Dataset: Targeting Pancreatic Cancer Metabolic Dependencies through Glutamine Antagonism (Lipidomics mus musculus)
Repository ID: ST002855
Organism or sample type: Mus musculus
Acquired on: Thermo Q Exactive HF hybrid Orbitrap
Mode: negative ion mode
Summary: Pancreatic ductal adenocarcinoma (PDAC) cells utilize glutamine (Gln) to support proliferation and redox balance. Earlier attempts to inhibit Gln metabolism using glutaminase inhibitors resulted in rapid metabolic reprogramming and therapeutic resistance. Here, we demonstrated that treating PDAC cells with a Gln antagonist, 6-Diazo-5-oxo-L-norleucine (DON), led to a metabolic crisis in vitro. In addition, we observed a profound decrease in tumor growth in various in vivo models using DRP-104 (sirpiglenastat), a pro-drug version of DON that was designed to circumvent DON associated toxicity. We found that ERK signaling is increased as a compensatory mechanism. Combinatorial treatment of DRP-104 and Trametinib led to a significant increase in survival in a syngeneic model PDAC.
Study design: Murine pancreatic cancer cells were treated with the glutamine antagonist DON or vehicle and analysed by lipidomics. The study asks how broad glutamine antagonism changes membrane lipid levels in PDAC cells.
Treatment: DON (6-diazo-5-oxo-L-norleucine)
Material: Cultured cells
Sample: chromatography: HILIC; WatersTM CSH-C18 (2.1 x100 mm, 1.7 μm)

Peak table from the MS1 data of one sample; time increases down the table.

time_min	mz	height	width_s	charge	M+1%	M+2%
19.53	447.271	8.6e3	17	-	-	-
19.53	421.183	8.5e3	7	-	-	-
19.53	444.261	8.4e3	19	-	-	-
19.53	448.230	8.3e3	11	-	-	-
19.53	407.240	8.2e3	15	-	-	-
19.53	510.292	8.1e3	9	-	-	-
19.53	411.063	8.1e3	13	-	-	-
19.53	525.292	8.1e3	7	-	-	-
19.53	461.287	7.9e3	20	-	-	-
19.53	465.282	7.9e3	8	-	-	-
19.53	386.230	7.8e3	25	-	-	-
19.53	444.225	7.7e3	12	-	-	-
19.53	509.261	7.5e3	15	-	-	-
19.53	432.235	7.5e3	23	-	-	-
19.53	431.266	7.0e3	12	-	-	-
19.56	359.219	2.0e4	23	-	-	-
19.56	357.203	1.5e4	23	-	-	-
19.56	429.261	1.0e4	20	-	-	-
19.56	419.277	8.8e3	15	-	-	-
19.56	444.235	8.1e3	17	-	-	-
19.56	493.241	8.1e3	9	-	-	-
19.56	402.225	8.1e3	21	-	-	-
19.56	357.240	7.8e3	24	-	-	-
19.56	414.261	6.1e3	21	-	-	-
19.58	417.261	1.2e4	21	-	-	-
19.58	386.194	6.8e3	13	-	-	-
19.58	456.236	6.2e3	13	-	-	-
19.62	385.235	1.8e4	24	-	-	-
19.62	356.208	1.6e4	20	-	-	-
19.62	445.256	1.1e4	19	-	-	-
19.62	413.230	1.1e4	19	-	-	-
19.62	384.203	9.5e3	17	-	-	-
19.62	443.240	9.0e3	19	-	-	-
19.62	459.272	8.7e3	17	-	-	-
19.62	400.246	8.6e3	16	-	-	-
19.62	353.172	8.0e3	15	-	-	-
19.62	472.267	7.4e3	15	-	-	-
19.62	356.183	7.1e3	15	-	-	-
19.62	442.245	7.1e3	11	-	-	-
19.62	428.230	6.5e3	13	-	-	-
